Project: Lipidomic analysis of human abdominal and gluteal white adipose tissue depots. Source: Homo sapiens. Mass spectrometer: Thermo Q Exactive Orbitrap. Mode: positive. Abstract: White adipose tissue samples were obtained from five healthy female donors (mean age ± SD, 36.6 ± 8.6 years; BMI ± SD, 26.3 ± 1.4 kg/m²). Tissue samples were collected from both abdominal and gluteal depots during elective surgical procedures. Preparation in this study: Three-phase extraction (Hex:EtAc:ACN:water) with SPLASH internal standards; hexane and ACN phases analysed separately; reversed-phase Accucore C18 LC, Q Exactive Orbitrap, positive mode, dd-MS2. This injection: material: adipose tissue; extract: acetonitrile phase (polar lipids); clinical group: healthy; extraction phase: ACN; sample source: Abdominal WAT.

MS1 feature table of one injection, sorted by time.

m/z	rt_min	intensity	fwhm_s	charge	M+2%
385.1549	31.81	1.7e5	678	-	-
385.2356	31.81	1.6e5	507	-	-
628.4997	31.81	1.1e5	887	-	-
546.9158	31.81	7.2e4	284	-	-
370.2957	31.81	6.7e4	80	-	-
585.4778	31.81	6.2e4	50	-	-
270.2146	31.81	5.7e4	11	-	-
350.0641	31.81	5.4e4	51	-	-
422.8826	31.85	5.8e5	287	-	-
336.1293	31.85	3.5e5	719	-	-
954.7572	31.85	1.2e5	191	-	-
615.4873	31.85	9.3e4	1111	-	-
299.1474	31.85	7.6e4	473	-	-
601.4721	31.85	6.9e4	53	-	-
726.8329	31.85	6.4e4	29	-	-
537.3958	31.85	6.0e4	34	-	-
682.8906	31.85	5.7e4	11	-	-
413.2383	31.85	4.8e4	16	-	-
682.8073	31.90	2.9e5	295	-	-
291.2536	31.90	2.0e5	1100	-	-
659.2885	31.90	1.8e5	340	-	-
284.9939	31.90	1.6e5	441	-	-
336.3114	31.94	1.2e5	1272	-	-
337.2165	31.94	9.0e4	486	-	-
1090.7326	31.94	6.5e4	98	-	-
350.9878	31.99	2.1e5	550	-	-
752.7919	31.99	1.7e5	247	-	-
265.2168	31.99	1.1e5	786	-	-
692.9184	31.99	7.6e4	141	-	-
546.8325	32.03	3.9e5	433	-	-
558.8581	32.03	3.6e5	242	-	-
496.4220	32.03	2.8e5	1336	-	-
349.0608	32.03	2.7e5	643	-	-
281.1738	32.03	1.3e5	1205	-	-
489.8770	32.03	1.1e5	229	-	-
810.7521	32.03	8.0e4	364	-	-
711.8237	32.03	6.9e4	226	-	-
329.1596	32.03	5.9e4	21	-	-
261.1490	32.03	5.8e4	19	-	-
270.3161	32.03	5.6e4	40	-	-
325.2723	32.03	5.6e4	27	-	-
750.7948	32.07	2.4e5	236	-	-
818.7824	32.07	2.0e5	218	-	-
600.4692	32.07	1.9e5	1073	-	-
420.3198	32.07	1.9e5	510	-	-
270.2797	32.07	1.5e5	542	-	-
820.7795	32.07	1.3e5	194	-	-
253.1805	32.07	1.2e5	470	-	-
363.3112	32.07	1.0e5	783	-	-
876.7392	32.07	8.2e4	162	-	-
698.5939	32.07	7.4e4	32	-	-
537.1677	32.07	7.3e4	61	-	-
269.1368	32.07	7.0e4	305	-	-
701.2558	32.07	6.7e4	27	-	-
1024.7428	32.07	6.5e4	99	-	-
326.3424	32.07	6.4e4	56	-	-
862.7512	32.07	6.3e4	32	-	-
803.5442	32.07	6.2e4	21	-	-
456.3177	32.07	6.1e4	27	-	-
305.1729	32.07	5.5e4	56	-	-
391.3418	32.07	5.4e4	61	-	-
614.8198	32.12	3.5e5	308	-	-
309.2278	32.12	1.9e5	1323	-	-
369.8885	32.12	1.8e5	1084	-	-
532.9002	32.12	7.5e4	120	-	-
774.2747	32.12	6.0e4	27	-	-
255.1960	32.12	5.9e4	29	-	-
480.8417	32.16	2.7e5	451	-	-
284.9107	32.16	2.0e5	531	-	-
313.3664	32.16	1.5e5	1307	-	-
308.2801	32.16	1.1e5	638	-	-
352.1034	32.16	6.0e4	32	-	-
391.1080	32.21	1.9e5	614	-	-
777.8138	32.21	1.5e5	252	-	-
464.9124	32.21	9.2e4	332	-	-
307.1901	32.21	6.3e4	117	-	-
283.1524	32.21	6.2e4	21	-	-
263.1646	32.21	6.2e4	24	-	-
436.8591	32.21	6.1e4	21	-	-
559.5184	32.21	5.9e4	24	-	-
415.2735	32.25	3.2e5	708	-	-
275.2587	32.25	1.6e5	839	-	-
886.7691	32.25	1.5e5	213	-	-
556.9443	32.25	1.2e5	218	-	-
450.8966	32.25	1.1e5	260	-	-
257.1000	32.25	8.8e4	574	-	-
370.2955	32.25	6.8e4	21	-	-
437.3467	32.25	5.8e4	27	-	-
331.2247	32.25	5.6e4	66	-	-
367.2464	32.25	5.6e4	37	-	-
701.7948	32.25	5.3e4	37	-	-
377.3271	32.30	1.2e5	1186	-	-
845.8012	32.30	1.1e5	242	-	-
1022.7450	32.30	9.6e4	194	-	-
643.8363	32.30	8.2e4	229	-	-
688.5226	32.30	8.0e4	678	-	-
303.2900	32.30	7.3e4	27	-	-
852.7311	32.30	5.5e4	13	-	-
309.2047	32.34	1.9e5	997	-	-
644.4956	32.34	1.3e5	786	-	-
268.2124	32.34	1.1e5	1224	-	-
291.1949	32.34	7.7e4	630	-	-
660.2920	32.34	6.9e4	252	-	-
271.1157	32.34	6.6e4	361	-	-
659.5143	32.34	6.4e4	11	-	-
808.7537	32.34	6.4e4	88	-	-
626.5374	32.34	5.3e4	35	-	-
354.8950	32.38	4.0e5	321	-	-
641.8389	32.38	2.0e5	316	-	-
557.8645	32.38	1.0e5	215	-	-
269.2481	32.38	1.0e5	860	-	-
674.7756	32.38	1.0e5	361	-	-
592.5425	32.38	9.5e4	794	-	-
314.2778	32.38	7.9e4	965	-	-
881.7620	32.38	7.7e4	91	-	-
464.8954	32.38	6.0e4	13	-	-
573.8515	32.43	2.7e5	855	-	-
429.2621	32.43	1.9e5	316	-	-
469.3940	32.43	1.2e5	847	-	-
625.8513	32.43	1.1e5	189	-	-
956.7550	32.43	9.8e4	181	-	-
570.4379	32.43	9.6e4	558	-	-
507.8605	32.43	8.8e4	933	-	-
833.2428	32.43	5.7e4	21	-	-
722.8462	32.43	5.7e4	19	-	-
425.2158	32.47	3.1e5	1219	-	-
505.8642	32.47	2.6e5	992	-	-
537.3960	32.47	6.3e4	16	-	-
348.9908	32.52	2.2e5	513	-	-
624.9316	32.52	1.1e5	194	-	-
913.7880	32.52	9.1e4	221	-	-
493.1229	32.52	7.8e4	80	-	-
409.2725	32.52	5.7e4	13	-	-
259.1330	32.56	5.0e5	218	-	-
651.8678	32.56	5.0e5	32	-	-
490.8704	32.56	4.8e5	263	-	-
379.9173	32.56	4.5e5	263	-	-
626.8457	32.56	3.3e5	213	-	-
332.3318	32.56	3.2e5	940	1	-
694.8334	32.56	2.8e5	191	-	-
340.3581	32.56	2.4e5	348	-	-
311.9297	32.56	2.2e5	1099	-	-
342.3737	32.56	1.7e5	406	-	-
258.1365	32.56	1.1e5	210	-	-
371.3274	32.56	7.5e4	1083	-	-
583.8803	32.61	5.8e5	101	-	-
896.7981	32.61	4.8e5	69	-	-
719.8552	32.61	4.6e5	19	-	-
299.1107	32.61	4.4e5	303	-	-
365.1061	32.61	4.2e5	16	-	-
964.7856	32.61	4.0e5	21	-	-
365.2778	32.61	3.9e5	13	-	-
474.9410	32.61	3.8e5	16	-	-
1144.7833	32.61	3.7e5	11	-	-
855.8294	32.61	3.6e5	13	-	-
787.8422	32.61	3.4e5	21	-	-
833.8254	32.61	3.3e5	13	-	-
923.8167	32.61	3.2e5	11	-	-
765.8379	32.61	3.2e5	11	-	-
799.8318	32.61	3.1e5	11	-	-
737.3601	32.61	3.0e5	11	-	-
901.8127	32.61	3.0e5	11	-	-
1032.7729	32.61	2.9e5	21	-	-
731.8443	32.61	2.9e5	11	-	-
542.9287	32.61	2.8e5	16	-	-
610.9159	32.61	2.8e5	13	-	-
406.9533	32.61	2.7e5	13	-	-
762.8211	32.61	2.6e5	168	-	-
991.8041	32.61	2.4e5	13	-	-
697.8508	32.61	2.3e5	8	-	-
746.8907	32.61	2.3e5	13	-	-
417.3462	32.61	2.1e5	311	-	-
847.3324	32.61	2.0e5	11	-	-
1100.7600	32.61	1.8e5	16	-	-
814.8773	32.61	1.8e5	11	-	-
1059.7910	32.61	1.7e5	13	-	-
1168.7474	32.61	1.7e5	8	-	-
261.1108	32.61	1.6e5	149	-	-
651.3361	32.61	1.6e5	98	-	-
294.2409	32.61	1.6e5	42	-	-
479.2628	32.61	1.5e5	229	-	-
898.7967	32.61	1.5e5	120	-	-
271.1886	32.61	1.4e5	21	-	-
966.7843	32.61	1.3e5	48	-	-
1034.7717	32.61	1.3e5	24	-	-
289.1780	32.61	1.1e5	276	-	-
267.1580	32.61	9.1e4	777	-	-
305.1582	32.61	7.7e4	21	-	-
629.5554	32.61	6.5e4	32	-	-
650.8512	32.65	5.9e5	13	-	-
460.9252	32.65	5.5e5	13	-	-
718.8387	32.65	4.9e5	11	-	-
786.8265	32.65	4.8e5	13	-	-
1076.7965	32.65	4.8e5	11	-	-
528.9129	32.65	4.4e5	13	-	-
771.3535	32.65	4.3e5	11	-	-
596.9002	32.65	4.1e5	13	-	-
351.0999	32.65	3.7e5	74	1	-
805.3471	32.65	3.6e5	11	-	-
854.8132	32.65	3.5e5	11	-	-
